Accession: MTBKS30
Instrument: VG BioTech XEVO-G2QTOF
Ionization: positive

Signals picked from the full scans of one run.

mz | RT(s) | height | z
188.958 | 387 | 1.7e2 | -
522.202 | 387 | 2.2e2 | -
560.292 | 387 | 1.2e2 | -
171.140 | 387 | 2.4e2 | -
553.174 | 387 | 1.3e2 | -
139.113 | 387 | 1.4e2 | -
148.061 | 387 | 1.2e2 | -
111.523 | 388 | 2.1e2 | -
169.976 | 388 | 2.3e2 | -
130.049 | 388 | 2.3e2 | -
554.243 | 388 | 1.8e2 | -
182.984 | 388 | 1.6e2 | -
443.314 | 388 | 3.6e2 | -
111.521 | 388 | 3.0e2 | -
691.372 | 388 | 2.7e2 | -
533.251 | 388 | 1.6e2 | -
183.139 | 388 | 1.4e2 | -
154.991 | 388 | 1.2e2 | -
407.291 | 389 | 3.2e2 | 1
710.371 | 389 | 2.8e2 | -
536.247 | 389 | 2.2e2 | -
293.214 | 389 | 1.8e2 | -
110.023 | 389 | 1.7e2 | -
591.223 | 389 | 1.5e2 | -
171.993 | 389 | 1.5e2 | -
691.344 | 389 | 1.2e2 | -
509.182 | 389 | 2.1e2 | -
295.228 | 389 | 1.7e2 | -
171.137 | 389 | 1.6e2 | -
135.117 | 389 | 1.5e2 | -
186.953 | 389 | 1.9e2 | -
692.366 | 389 | 1.8e2 | -
253.182 | 389 | 1.2e2 | -
590.230 | 391 | 1.4e2 | -
153.126 | 391 | 3.0e2 | -
130.052 | 391 | 2.1e2 | -
188.957 | 391 | 2.1e2 | -
541.205 | 391 | 1.9e2 | -
190.957 | 391 | 1.7e2 | -
169.120 | 391 | 1.4e2 | -
110.019 | 391 | 3.8e2 | -
185.154 | 391 | 2.3e2 | -
530.194 | 391 | 2.2e2 | -
449.107 | 391 | 1.6e2 | -
590.207 | 391 | 1.4e2 | -
90.505 | 391 | 2.4e2 | -
128.949 | 391 | 1.8e2 | -
111.983 | 391 | 1.7e2 | -
141.984 | 391 | 1.4e2 | -
153.011 | 391 | 1.3e2 | -
113.020 | 391 | 1.4e2 | -
199.169 | 391 | 1.4e2 | -
541.221 | 391 | 1.2e2 | -
223.990 | 392 | 2.0e2 | -
130.010 | 392 | 3.6e2 | -
112.519 | 392 | 1.7e2 | -
184.988 | 393 | 2.3e2 | -
90.504 | 393 | 2.1e2 | -
153.129 | 394 | 3.0e2 | -
182.985 | 394 | 1.5e2 | -
111.519 | 394 | 2.7e2 | -
143.040 | 394 | 1.5e2 | -
153.125 | 394 | 2.4e2 | -
130.012 | 394 | 1.8e2 | -
293.209 | 394 | 1.5e2 | -
183.139 | 394 | 1.2e2 | -
199.168 | 394 | 1.3e2 | -
186.956 | 395 | 2.5e2 | -
130.048 | 395 | 1.4e2 | -
149.929 | 395 | 1.7e2 | -
527.185 | 395 | 1.6e2 | -
197.155 | 395 | 1.2e2 | -
110.020 | 396 | 2.9e2 | -
223.170 | 396 | 2.0e2 | -
550.149 | 397 | 3.6e2 | -
1059.355 | 397 | 2.0e2 | -
141.984 | 397 | 1.5e2 | -
491.177 | 397 | 1.3e2 | -
550.166 | 398 | 3.4e2 | -
551.145 | 398 | 1.6e2 | -
566.158 | 398 | 1.5e2 | -
513.225 | 398 | 2.6e2 | -
332.084 | 398 | 2.6e2 | -
334.084 | 398 | 2.5e2 | -
513.203 | 398 | 2.3e2 | -
431.187 | 398 | 2.3e2 | -
595.258 | 398 | 2.2e2 | -
316.116 | 398 | 2.0e2 | -
530.234 | 398 | 1.9e2 | -
566.142 | 398 | 1.9e2 | -
182.963 | 398 | 1.4e2 | -
496.209 | 398 | 1.2e2 | -
112.517 | 400 | 1.1e2 | -
467.240 | 402 | 3.5e2 | -
188.960 | 402 | 2.2e2 | -
149.932 | 402 | 1.3e2 | -
89.505 | 402 | 1.2e2 | -
91.503 | 403 | 1.5e2 | -
156.987 | 403 | 1.5e2 | -
184.987 | 403 | 2.6e2 | -
130.050 | 403 | 1.7e2 | -
130.966 | 404 | 2.5e2 | -
130.053 | 404 | 1.1e2 | -
511.194 | 405 | 2.0e2 | -
113.017 | 405 | 1.8e2 | -
495.207 | 405 | 4.1e2 | 1
169.978 | 405 | 3.0e2 | -
503.212 | 405 | 3.0e2 | -
139.989 | 405 | 2.6e2 | -
147.932 | 405 | 1.8e2 | -
112.517 | 405 | 1.8e2 | -
551.166 | 405 | 1.3e2 | -
579.173 | 405 | 1.2e2 | -
130.007 | 405 | 2.3e2 | -
186.957 | 405 | 1.9e2 | -
140.994 | 405 | 1.4e2 | -
485.260 | 405 | 1.3e2 | -
128.948 | 405 | 2.3e2 | -
541.220 | 405 | 2.1e2 | -
199.988 | 405 | 1.2e2 | -
169.974 | 406 | 2.0e2 | -
586.283 | 406 | 1.9e2 | -
223.988 | 406 | 1.7e2 | -
504.214 | 406 | 1.2e2 | -
528.194 | 406 | 3.6e2 | -
558.256 | 406 | 2.3e2 | -
211.167 | 406 | 1.3e2 | -
579.181 | 406 | 1.9e2 | -
586.293 | 406 | 1.3e2 | 1
128.952 | 407 | 2.3e2 | -
1082.883 | 407 | 1.2e2 | -
516.262 | 407 | 1.1e2 | -
91.504 | 407 | 2.1e2 | -
190.957 | 407 | 1.8e2 | -
510.203 | 407 | 2.9e2 | 1
199.169 | 407 | 1.8e2 | -
185.154 | 407 | 1.3e2 | -
171.994 | 407 | 1.3e2 | -
154.990 | 407 | 1.2e2 | -
483.236 | 408 | 2.2e2 | -
182.984 | 409 | 1.8e2 | -
223.165 | 409 | 1.6e2 | -
186.978 | 409 | 1.4e2 | -
171.989 | 409 | 1.2e2 | -
537.186 | 409 | 1.2e2 | -
156.992 | 409 | 2.1e2 | -
141.958 | 409 | 1.1e2 | -
139.987 | 410 | 1.7e2 | -
102.011 | 410 | 1.3e2 | -
169.980 | 410 | 2.6e2 | -
183.136 | 410 | 1.6e2 | -
277.213 | 410 | 3.8e2 | -
171.149 | 410 | 1.4e2 | -
521.218 | 410 | 1.2e2 | -
135.115 | 411 | 1.3e2 | -
609.167 | 411 | 1.2e2 | -
439.244 | 411 | 1.3e2 | -
130.049 | 411 | 1.2e2 | -
566.212 | 411 | 4.1e2 | -
277.218 | 411 | 3.2e2 | -
109.100 | 411 | 2.9e2 | -
91.503 | 411 | 2.2e2 | -
501.192 | 411 | 1.6e2 | -
353.234 | 411 | 1.4e2 | -
614.257 | 412 | 2.8e2 | -
153.127 | 412 | 2.1e2 | -
90.508 | 412 | 1.6e2 | -
173.116 | 412 | 3.2e2 | -
497.215 | 412 | 1.9e2 | -
520.209 | 413 | 3.6e2 | -
608.168 | 413 | 2.3e2 | -
630.288 | 413 | 2.3e2 | -
147.931 | 413 | 1.5e2 | -
113.016 | 413 | 2.0e2 | -
111.520 | 413 | 2.0e2 | -
141.984 | 413 | 1.5e2 | -
182.964 | 414 | 1.2e2 | -
154.990 | 414 | 2.0e2 | -
112.518 | 414 | 1.7e2 | -
188.960 | 414 | 1.3e2 | -
198.186 | 414 | 1.2e2 | -
148.058 | 414 | 1.2e2 | -
163.039 | 414 | 2.9e2 | -
169.085 | 414 | 2.0e2 | -
423.288 | 414 | 1.3e2 | -
519.202 | 414 | 3.1e2 | -
140.996 | 414 | 1.4e2 | -
630.270 | 415 | 2.2e2 | -
169.975 | 415 | 1.9e2 | -
504.294 | 415 | 1.6e2 | -
469.267 | 415 | 1.4e2 | -
109.103 | 415 | 1.3e2 | -
469.250 | 415 | 1.1e2 | -
441.295 | 415 | 2.1e2 | -
532.334 | 415 | 1.8e2 | -
167.143 | 415 | 1.4e2 | -
527.191 | 415 | 1.2e2 | -
102.033 | 415 | 1.2e2 | -
293.208 | 415 | 1.8e2 | -
111.984 | 415 | 1.4e2 | -
142.123 | 415 | 1.3e2 | -
211.172 | 415 | 1.8e2 | -
186.955 | 415 | 1.8e2 | -
566.215 | 415 | 1.2e2 | -
128.950 | 415 | 1.7e2 | -
195.996 | 415 | 1.3e2 | -
182.983 | 415 | 1.2e2 | -
689.350 | 416 | 3.5e2 | -
181.122 | 416 | 2.7e2 | -
527.197 | 416 | 2.0e2 | -
185.151 | 416 | 1.8e2 | -
455.283 | 416 | 1.5e2 | -
671.327 | 416 | 1.5e2 | -
193.158 | 416 | 1.1e2 | -
169.979 | 416 | 2.7e2 | -
228.200 | 416 | 2.5e2 | -
534.222 | 416 | 1.8e2 | -
102.011 | 416 | 1.6e2 | -
171.135 | 417 | 1.5e2 | -
186.980 | 417 | 1.4e2 | -
301.290 | 417 | 1.3e2 | -
113.020 | 417 | 1.2e2 | -
182.959 | 417 | 1.2e2 | -
163.040 | 417 | 1.7e2 | -
449.112 | 417 | 1.2e2 | -
183.135 | 417 | 2.3e2 | -
143.039 | 417 | 1.7e2 | -
139.989 | 417 | 2.9e2 | -
190.958 | 417 | 2.3e2 | -
533.203 | 417 | 1.4e2 | -
128.949 | 419 | 2.1e2 | -
94.046 | 419 | 2.0e2 | -
133.100 | 419 | 1.2e2 | -
158.153 | 419 | 3.9e2 | -
110.018 | 419 | 2.7e2 | -
675.266 | 419 | 2.0e2 | -
182.987 | 419 | 1.8e2 | -
111.520 | 419 | 3.0e2 | -
188.956 | 419 | 1.5e2 | -
165.982 | 419 | 1.4e2 | -
167.142 | 419 | 1.3e2 | -
131.536 | 420 | 1.2e2 | -
90.506 | 420 | 4.0e2 | -
154.987 | 420 | 1.5e2 | -
185.156 | 420 | 1.3e2 | -
126.972 | 420 | 1.2e2 | -
184.984 | 420 | 3.6e2 | -
112.517 | 420 | 1.7e2 | -
223.059 | 420 | 1.5e2 | -
195.990 | 420 | 1.7e2 | -
149.930 | 421 | 1.4e2 | -
139.985 | 421 | 2.0e2 | -
211.168 | 421 | 1.4e2 | -
223.063 | 421 | 3.0e2 | -
163.037 | 421 | 2.1e2 | -
293.202 | 421 | 1.5e2 | -
141.985 | 422 | 1.2e2 | -
147.117 | 422 | 1.6e2 | -
140.993 | 422 | 1.2e2 | -
148.059 | 422 | 2.0e2 | -
130.047 | 422 | 1.5e2 | -
149.134 | 422 | 1.2e2 | -
113.014 | 422 | 1.9e2 | -
156.986 | 422 | 1.5e2 | -
112.519 | 422 | 2.1e2 | -
91.503 | 422 | 1.6e2 | -
324.218 | 423 | 3.7e2 | -
186.981 | 423 | 1.7e2 | -
149.128 | 423 | 1.1e2 | -
102.033 | 423 | 1.6e2 | -
167.140 | 423 | 1.4e2 | -
277.214 | 423 | 1.1e2 | -
539.266 | 423 | 2.1e2 | 1
163.041 | 423 | 2.1e2 | -
405.276 | 423 | 1.4e2 | -
295.229 | 423 | 1.1e2 | -
153.126 | 423 | 1.6e2 | -
325.218 | 424 | 1.9e2 | -
423.289 | 424 | 1.6e2 | -
186.955 | 424 | 2.1e2 | -
128.951 | 424 | 1.6e2 | -
130.966 | 424 | 1.7e2 | -
199.169 | 424 | 1.7e2 | -
182.986 | 424 | 1.5e2 | -
149.933 | 424 | 1.4e2 | -
186.977 | 424 | 1.2e2 | -
169.977 | 425 | 2.0e2 | -
141.981 | 425 | 1.6e2 | -
521.257 | 425 | 1.2e2 | -
163.037 | 425 | 2.8e2 | -
185.154 | 425 | 2.3e2 | -
110.020 | 425 | 3.2e2 | -
147.931 | 425 | 2.6e2 | -
195.995 | 425 | 1.7e2 | -
214.090 | 425 | 1.3e2 | -
94.044 | 426 | 1.3e2 | -
131.530 | 426 | 1.3e2 | -
165.129 | 426 | 1.3e2 | -
89.506 | 426 | 1.4e2 | -
90.507 | 426 | 3.1e2 | -
163.039 | 427 | 2.4e2 | -
91.507 | 427 | 1.1e2 | -
153.123 | 427 | 2.2e2 | -
190.953 | 427 | 1.8e2 | -
188.960 | 427 | 1.6e2 | -
183.138 | 427 | 1.8e2 | -
195.994 | 427 | 1.4e2 | -
102.034 | 427 | 1.2e2 | -
158.001 | 427 | 4.1e2 | -
147.117 | 427 | 1.2e2 | -
149.131 | 428 | 1.6e2 | -
169.979 | 428 | 2.6e2 | -
199.172 | 429 | 2.4e2 | -
351.196 | 430 | 1.3e2 | -
185.158 | 430 | 1.3e2 | -
121.101 | 430 | 1.2e2 | -
153.125 | 430 | 2.0e2 | -
529.174 | 430 | 1.5e2 | -
589.217 | 430 | 2.5e2 | -
149.135 | 430 | 1.3e2 | -
529.193 | 430 | 2.2e2 | -
141.984 | 430 | 1.4e2 | -
253.213 | 431 | 1.4e2 | -
188.957 | 431 | 2.1e2 | -
293.219 | 431 | 1.4e2 | -
190.955 | 431 | 1.4e2 | -
199.989 | 431 | 1.1e2 | -
251.200 | 431 | 1.5e2 | -
183.140 | 431 | 1.4e2 | -
171.992 | 431 | 1.1e2 | -
529.183 | 431 | 1.7e2 | -
199.164 | 431 | 1.6e2 | -
140.995 | 431 | 1.4e2 | -
169.974 | 431 | 1.2e2 | -
156.989 | 432 | 2.6e2 | -
183.135 | 432 | 1.4e2 | -
169.981 | 432 | 1.3e2 | -
167.142 | 432 | 2.2e2 | -
149.131 | 432 | 1.8e2 | -
153.127 | 432 | 1.4e2 | -
94.045 | 432 | 1.1e2 | -
149.931 | 432 | 2.3e2 | -
130.010 | 433 | 1.8e2 | -
112.517 | 433 | 2.4e2 | -
185.156 | 433 | 1.4e2 | -
167.149 | 433 | 1.4e2 | -
169.977 | 433 | 1.6e2 | -
295.222 | 433 | 1.3e2 | -
523.217 | 434 | 3.9e2 | -
139.988 | 434 | 2.6e2 | -
113.016 | 434 | 1.8e2 | -
507.229 | 434 | 1.4e2 | -
142.121 | 434 | 1.6e2 | -
267.196 | 434 | 1.5e2 | -
197.154 | 434 | 1.2e2 | -
251.196 | 434 | 1.6e2 | -
128.951 | 434 | 1.2e2 | -
182.984 | 435 | 1.3e2 | -
530.306 | 435 | 3.1e2 | -
167.145 | 435 | 2.3e2 | -
524.221 | 435 | 2.3e2 | -
128.949 | 435 | 1.8e2 | -
530.317 | 436 | 1.8e2 | -
469.256 | 436 | 1.3e2 | -
130.050 | 437 | 2.1e2 | -
102.013 | 437 | 1.2e2 | -
158.002 | 437 | 4.0e2 | -
188.960 | 437 | 2.0e2 | -
195.994 | 437 | 1.6e2 | -
130.046 | 437 | 2.2e2 | -
190.955 | 437 | 2.1e2 | -
158.008 | 437 | 1.6e2 | -
213.185 | 437 | 1.3e2 | -
182.962 | 437 | 1.3e2 | -
140.995 | 437 | 1.2e2 | -
91.504 | 438 | 2.5e2 | -
223.988 | 438 | 1.5e2 | -
544.284 | 439 | 2.3e2 | -
90.501 | 439 | 1.4e2 | -
112.518 | 440 | 2.0e2 | -
184.977 | 440 | 1.6e2 | -
449.109 | 440 | 1.4e2 | -
197.152 | 440 | 1.2e2 | -
113.015 | 440 | 2.8e2 | -
544.297 | 440 | 1.6e2 | -
501.244 | 440 | 1.2e2 | -
517.270 | 440 | 1.5e2 | -
139.989 | 440 | 1.5e2 | -
463.215 | 440 | 1.4e2 | -
481.223 | 441 | 2.1e2 | -
186.953 | 441 | 1.3e2 | -
165.981 | 441 | 1.3e2 | -
154.989 | 441 | 1.2e2 | -
148.057 | 441 | 1.7e2 | -
141.982 | 441 | 1.5e2 | -
481.231 | 441 | 2.3e2 | -
113.019 | 441 | 1.7e2 | -
111.520 | 442 | 3.1e2 | -
213.182 | 442 | 1.5e2 | -
143.037 | 442 | 1.3e2 | -
